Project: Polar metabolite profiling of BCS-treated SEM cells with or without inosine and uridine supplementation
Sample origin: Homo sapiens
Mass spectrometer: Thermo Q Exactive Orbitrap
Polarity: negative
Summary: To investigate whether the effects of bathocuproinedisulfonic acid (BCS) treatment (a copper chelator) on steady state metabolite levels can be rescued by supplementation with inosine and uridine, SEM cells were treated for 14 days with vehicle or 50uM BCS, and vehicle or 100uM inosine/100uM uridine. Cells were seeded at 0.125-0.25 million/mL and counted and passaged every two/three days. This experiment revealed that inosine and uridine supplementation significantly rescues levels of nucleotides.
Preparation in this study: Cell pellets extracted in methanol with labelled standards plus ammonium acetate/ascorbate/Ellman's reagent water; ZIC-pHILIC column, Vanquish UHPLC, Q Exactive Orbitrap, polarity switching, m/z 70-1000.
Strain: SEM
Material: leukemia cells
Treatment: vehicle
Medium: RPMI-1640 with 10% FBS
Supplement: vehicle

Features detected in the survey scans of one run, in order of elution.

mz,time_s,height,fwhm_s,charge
136.005,581,1.2e5,34,-
453.993,581,1.1e5,10,-
182.994,581,1.1e5,24,-
205.036,581,1.0e5,15,-
183.031,581,9.1e4,15,-
197.978,581,9.0e4,21,-
144.031,581,6.3e4,7,-
245.971,582,8.9e5,28,1
407.082,582,2.3e5,38,-
515.088,582,1.3e5,16,-
202.008,582,1.2e5,17,-
194.998,584,1.6e5,14,-
278.998,584,1.2e5,26,-
359.025,584,6.5e4,10,-
406.009,584,6.4e4,9,-
294.055,584,5.9e4,17,-
129.016,585,1.1e5,10,-
367.070,585,9.3e4,13,-
533.099,585,8.3e4,20,-
366.068,585,8.1e4,16,-
172.959,586,2.9e5,5,-
426.070,586,1.4e5,22,-
483.080,586,1.3e5,21,-
289.037,586,1.1e5,7,-
382.550,586,1.1e5,20,-
549.090,586,1.1e5,20,-
555.065,586,1.1e5,13,-
340.204,586,1.0e5,26,-
299.880,586,6.8e4,10,-
350.041,587,9.0e5,13,-
369.031,587,2.9e5,15,-
133.021,587,2.2e5,14,-
185.113,587,9.9e4,31,-
156.014,587,9.8e4,31,-
366.997,587,8.2e4,10,-
93.034,587,7.3e4,10,-
94.030,587,5.4e4,10,-
396.971,588,2.7e5,34,-
316.036,588,2.6e5,13,-
203.001,588,2.2e5,13,-
291.035,588,1.5e5,28,-
304.037,588,1.3e5,19,-
114.057,588,1.2e5,28,-
148.995,588,1.1e5,34,-
242.013,588,1.0e5,9,-
513.090,588,9.4e4,21,-
527.068,588,9.0e4,13,-
221.061,588,8.2e4,16,-
320.031,588,7.6e4,10,-
393.067,588,6.8e4,8,-
233.155,588,6.1e4,9,-
275.021,589,1.2e6,8,-
337.041,589,8.6e5,16,1
332.031,589,8.3e5,12,-
318.015,589,8.0e5,10,-
362.005,589,5.3e5,10,-
309.046,589,3.3e5,19,-
481.063,589,2.1e5,15,-
277.037,589,1.7e5,16,-
247.026,589,1.6e5,8,-
387.041,589,1.5e5,13,-
407.063,589,1.4e5,17,-
185.010,589,1.4e5,30,-
463.072,589,1.3e5,16,-
410.987,589,1.3e5,14,-
187.026,589,1.3e5,20,-
153.032,589,1.1e5,20,-
431.083,589,1.0e5,21,-
109.042,589,9.5e4,14,-
308.991,589,8.7e4,6,-
137.029,589,7.9e4,9,-
139.024,589,7.4e4,8,-
129.058,589,6.7e4,7,-
394.031,591,1.3e6,13,-
376.021,591,1.3e6,14,-
348.026,591,1.2e6,16,-
161.047,591,1.1e6,15,1
317.032,591,1.1e6,13,1
360.025,591,6.5e5,13,-
305.032,591,5.6e5,12,-
365.053,591,4.0e5,10,-
274.025,591,2.9e5,8,-
279.072,591,2.1e5,19,-
273.073,591,2.0e5,12,-
131.017,591,1.2e5,14,-
451.053,591,1.1e5,21,-
364.057,591,1.1e5,14,-
437.074,591,1.0e5,21,-
572.977,591,8.0e4,12,-
261.042,591,7.7e4,10,-
480.067,591,6.7e4,13,-
239.077,592,2.9e5,14,-
321.027,592,2.7e5,15,-
141.021,592,2.3e5,22,-
201.039,592,1.9e5,13,-
493.064,592,1.9e5,22,-
159.012,592,1.8e5,12,-
221.031,592,1.8e5,14,-
221.067,592,1.6e5,9,-
397.079,592,1.5e5,12,-
